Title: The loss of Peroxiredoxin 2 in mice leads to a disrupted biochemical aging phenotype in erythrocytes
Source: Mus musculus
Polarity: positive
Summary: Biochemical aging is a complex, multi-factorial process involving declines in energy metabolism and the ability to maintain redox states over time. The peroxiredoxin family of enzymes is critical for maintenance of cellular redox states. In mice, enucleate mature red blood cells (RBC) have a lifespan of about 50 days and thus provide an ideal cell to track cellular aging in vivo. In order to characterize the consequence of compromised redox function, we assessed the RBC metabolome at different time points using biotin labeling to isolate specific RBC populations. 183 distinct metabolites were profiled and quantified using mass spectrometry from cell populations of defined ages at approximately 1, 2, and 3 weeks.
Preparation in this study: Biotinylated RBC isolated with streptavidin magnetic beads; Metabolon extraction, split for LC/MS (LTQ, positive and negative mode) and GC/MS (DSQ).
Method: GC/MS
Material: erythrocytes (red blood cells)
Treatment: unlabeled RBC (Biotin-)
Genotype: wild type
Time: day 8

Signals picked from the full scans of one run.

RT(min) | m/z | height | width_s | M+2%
3.67 | 128.7 | 1.3e5 | 2 | -
3.68 | 125.3 | 1.5e5 | 2 | -
3.68 | 170.1 | 1.2e5 | 3 | -
3.68 | 145.9 | 7.0e4 | 3 | -
3.68 | 175.9 | 6.2e4 | 4 | -
3.69 | 264.2 | 2.9e5 | 2 | -
3.69 | 277.2 | 2.4e5 | 1 | -
3.69 | 285.1 | 2.1e5 | 1 | -
3.69 | 278.3 | 2.1e5 | 2 | -
3.69 | 252.1 | 1.8e5 | 1 | -
3.69 | 203.0 | 1.7e5 | 1 | -
3.69 | 103.0 | 1.6e5 | 1 | -
3.69 | 134.1 | 1.5e5 | 2 | -
3.69 | 104.9 | 1.5e5 | 1 | -
3.69 | 268.1 | 1.4e5 | 1 | -
3.69 | 234.9 | 1.2e5 | 1 | -
3.69 | 236.0 | 1.2e5 | 1 | -
3.69 | 119.1 | 1.2e5 | 2 | -
3.69 | 117.9 | 1.1e5 | 1 | -
3.69 | 178.1 | 1.0e5 | 1 | -
3.69 | 275.1 | 1.0e5 | 1 | -
3.69 | 204.0 | 9.8e4 | 2 | -
3.69 | 110.2 | 8.4e4 | 1 | -
3.69 | 135.1 | 8.1e4 | 2 | -
3.69 | 261.3 | 7.9e4 | 1 | -
3.69 | 246.4 | 7.1e4 | 2 | -
3.69 | 89.2 | 6.7e4 | 1 | -
3.69 | 237.1 | 5.9e4 | 1 | -
3.69 | 177.1 | 2.2e5 | 1 | -
3.69 | 179.0 | 1.9e5 | 1 | -
3.69 | 163.1 | 1.6e5 | 1 | -
3.69 | 96.1 | 1.4e5 | 1 | -
3.69 | 190.1 | 1.3e5 | 3 | -
3.69 | 176.3 | 1.3e5 | 2 | -
3.69 | 105.2 | 1.2e5 | 2 | -
3.69 | 204.4 | 1.1e5 | 2 | -
3.69 | 165.0 | 1.1e5 | 2 | -
3.69 | 111.0 | 9.5e4 | 1 | -
3.69 | 134.6 | 9.3e4 | 2 | -
3.69 | 269.1 | 9.2e4 | 1 | -
3.69 | 121.0 | 6.4e4 | 2 | -
3.69 | 275.9 | 6.2e4 | 1 | -
3.70 | 277.9 | 1.3e5 | 1 | -
3.70 | 66.1 | 7.8e4 | 2 | -
3.71 | 189.1 | 3.0e5 | 1 | -
3.71 | 262.3 | 1.9e5 | 1 | -
3.71 | 218.6 | 1.4e5 | 2 | -
3.71 | 117.0 | 1.4e5 | 1 | -
3.71 | 174.1 | 1.3e5 | 1 | -
3.71 | 95.1 | 1.2e5 | 1 | -
3.71 | 83.1 | 1.1e5 | 1 | -
3.71 | 145.1 | 9.6e4 | 6 | -
3.71 | 223.8 | 8.8e4 | 2 | -
3.71 | 149.0 | 1.0e5 | 2 | -
3.71 | 204.0 | 8.9e4 | 1 | -
3.71 | 261.6 | 6.8e4 | 2 | -
3.72 | 93.1 | 6.7e4 | 1 | -
3.72 | 78.9 | 6.5e4 | 2 | -
3.74 | 187.5 | 1.0e5 | 4 | -
3.75 | 66.8 | 6.3e4 | 2 | -
3.75 | 169.6 | 7.4e4 | 2 | -
3.76 | 206.4 | 1.9e5 | 2 | -
3.77 | 282.1 | 1.1e5 | 6 | -
3.77 | 91.0 | 5.9e4 | 1 | -
3.77 | 105.0 | 1.1e5 | 2 | -
3.77 | 170.1 | 8.5e4 | 3 | -
3.80 | 249.1 | 8.7e4 | 2 | -
3.82 | 131.1 | 8.2e4 | 3 | -
3.82 | 116.0 | 2.1e5 | 1 | -
3.82 | 145.2 | 9.9e4 | 1 | -
3.82 | 265.2 | 7.7e4 | 1 | -
3.82 | 66.1 | 7.2e4 | 5 | -
3.82 | 206.4 | 1.3e5 | 5 | -
3.82 | 93.0 | 7.3e4 | 4 | -
3.83 | 145.9 | 7.2e4 | 6 | -
3.83 | 119.5 | 6.3e4 | 2 | -
3.84 | 130.7 | 7.4e4 | 3 | -
3.84 | 280.4 | 6.2e4 | 2 | -
3.85 | 117.1 | 9.3e4 | 1 | -
3.85 | 171.1 | 9.2e4 | 1 | -
3.85 | 249.1 | 7.1e4 | 2 | -
3.85 | 142.2 | 1.4e5 | 1 | -
3.86 | 205.7 | 5.9e4 | 1 | -
3.87 | 85.2 | 2.6e5 | 1 | -
3.87 | 125.9 | 2.5e5 | 1 | -
3.87 | 96.1 | 1.3e5 | 1 | -
3.87 | 169.1 | 1.3e5 | 1 | -
3.87 | 54.2 | 1.0e5 | 2 | -
3.87 | 198.3 | 7.3e4 | 1 | -
3.87 | 57.1 | 2.8e5 | 2 | -
3.87 | 70.1 | 1.5e5 | 1 | -
3.87 | 78.0 | 1.5e5 | 1 | -
3.87 | 182.9 | 1.3e5 | 2 | -
3.87 | 84.1 | 1.1e5 | 1 | -
3.87 | 125.3 | 6.6e4 | 3 | -
3.87 | 95.1 | 6.4e4 | 1 | -
3.88 | 71.2 | 1.9e5 | 1 | -
3.88 | 114.3 | 1.6e5 | 2 | -
3.88 | 55.2 | 1.1e5 | 1 | -
3.88 | 126.2 | 8.2e4 | 2 | -
3.88 | 187.6 | 8.3e4 | 2 | -
3.89 | 146.7 | 1.9e5 | 3 | -
3.89 | 280.7 | 1.5e5 | 2 | -
3.89 | 119.2 | 7.6e4 | 2 | -
3.89 | 103.1 | 6.8e4 | 2 | -
3.89 | 283.1 | 6.1e4 | 2 | -
3.90 | 120.1 | 2.5e5 | 2 | -
3.90 | 117.0 | 6.7e4 | 2 | -
3.90 | 170.1 | 1.1e5 | 4 | -
3.90 | 118.9 | 7.8e4 | 2 | -
3.90 | 79.1 | 7.7e4 | 2 | -
3.91 | 189.6 | 8.8e4 | 1 | -
3.91 | 148.4 | 7.3e4 | 2 | -
3.91 | 93.1 | 7.0e4 | 1 | -
3.92 | 68.7 | 1.0e5 | 2 | -
3.94 | 282.2 | 7.6e4 | 1 | -
3.94 | 55.2 | 8.2e4 | 2 | -
3.94 | 143.1 | 7.5e4 | 2 | -
3.95 | 130.1 | 7.3e4 | 1 | -
3.95 | 149.0 | 7.3e4 | 4 | -
3.95 | 117.2 | 6.4e4 | 4 | -
3.95 | 131.1 | 8.6e4 | 2 | -
3.96 | 115.8 | 7.0e4 | 3 | -
3.96 | 145.9 | 6.7e4 | 3 | -
3.97 | 187.8 | 1.3e5 | 1 | -
3.98 | 146.5 | 2.0e5 | 5 | -
3.98 | 282.4 | 6.8e4 | 2 | -
3.99 | 119.8 | 1.1e5 | 3 | -
3.99 | 191.2 | 1.1e5 | 4 | -
3.99 | 193.2 | 1.2e5 | 1 | -
4.01 | 120.1 | 1.5e5 | 1 | -
4.02 | 70.1 | 8.9e4 | 2 | -
4.03 | 208.3 | 1.2e5 | 2 | -
4.04 | 209.1 | 1.0e5 | 8 | -
4.04 | 66.0 | 1.0e5 | 1 | -
4.05 | 248.1 | 2.0e5 | 1 | -
4.05 | 84.1 | 8.6e4 | 1 | -
4.05 | 126.0 | 6.4e4 | 1 | -
4.06 | 264.5 | 8.3e4 | 2 | -
4.07 | 157.4 | 1.2e5 | 2 | -
4.07 | 144.5 | 1.1e5 | 2 | -
4.07 | 190.3 | 9.6e4 | 3 | -
4.07 | 177.1 | 7.6e4 | 2 | -
4.07 | 76.2 | 3.0e5 | 1 | -
4.07 | 117.0 | 2.9e5 | 1 | -
4.07 | 71.3 | 2.4e5 | 2 | -
4.07 | 222.2 | 2.4e5 | 1 | -
4.07 | 135.1 | 2.2e5 | 1 | -
4.07 | 132.1 | 2.1e5 | 2 | -
4.07 | 58.1 | 1.9e5 | 1 | -
4.07 | 224.2 | 1.8e5 | 1 | 20
4.07 | 265.2 | 1.7e5 | 2 | -
4.07 | 191.1 | 1.6e5 | 3 | -
4.07 | 115.9 | 1.4e5 | 1 | -
4.07 | 316.1 | 1.4e5 | 1 | -
4.07 | 137.1 | 1.4e5 | 1 | -
4.07 | 121.0 | 1.3e5 | 1 | -
4.07 | 178.1 | 1.3e5 | 1 | -
4.07 | 99.0 | 1.3e5 | 1 | -
4.07 | 134.1 | 1.2e5 | 2 | -
4.07 | 129.3 | 9.4e4 | 1 | -
4.07 | 136.1 | 9.3e4 | 2 | -
4.07 | 119.1 | 8.8e4 | 1 | -
4.07 | 159.2 | 8.7e4 | 1 | -
4.07 | 261.1 | 8.7e4 | 2 | -
4.07 | 85.2 | 8.0e4 | 1 | -
4.07 | 87.1 | 7.7e4 | 2 | -
4.07 | 63.0 | 7.2e4 | 1 | -
4.07 | 259.9 | 7.0e4 | 1 | -
4.07 | 144.1 | 6.9e4 | 2 | -
4.07 | 155.0 | 6.6e4 | 1 | -
4.08 | 115.0 | 1.9e5 | 1 | -
4.08 | 101.0 | 1.9e5 | 1 | -
4.08 | 70.1 | 1.8e5 | 1 | -
4.08 | 103.0 | 1.3e5 | 1 | -
4.08 | 205.1 | 1.3e5 | 1 | -
4.08 | 189.1 | 1.2e5 | 2 | -
4.08 | 143.2 | 1.0e5 | 3 | -
4.08 | 223.1 | 1.0e5 | 1 | -
4.08 | 86.1 | 1.0e5 | 3 | -
4.08 | 55.1 | 9.7e4 | 1 | -
4.08 | 102.0 | 8.4e4 | 2 | -
4.08 | 172.4 | 7.8e4 | 2 | -
4.08 | 57.1 | 7.3e4 | 2 | -
4.08 | 66.2 | 6.9e4 | 2 | -
4.08 | 105.2 | 6.4e4 | 2 | -
4.08 | 113.8 | 6.3e4 | 1 | -
4.08 | 51.2 | 6.2e4 | 4 | -
4.09 | 68.6 | 7.9e4 | 1 | -
4.09 | 282.1 | 7.5e4 | 5 | -
4.09 | 193.1 | 8.1e4 | 3 | -
4.10 | 283.0 | 6.0e4 | 2 | -
4.11 | 110.3 | 8.5e4 | 2 | -
4.11 | 68.1 | 5.9e4 | 5 | -
4.11 | 208.2 | 1.7e5 | 3 | -
4.11 | 125.2 | 1.6e5 | 1 | -
4.11 | 56.1 | 1.1e5 | 2 | -
4.11 | 110.1 | 9.1e4 | 2 | -
4.11 | 192.9 | 7.1e4 | 1 | -
4.11 | 102.0 | 1.4e5 | 2 | -
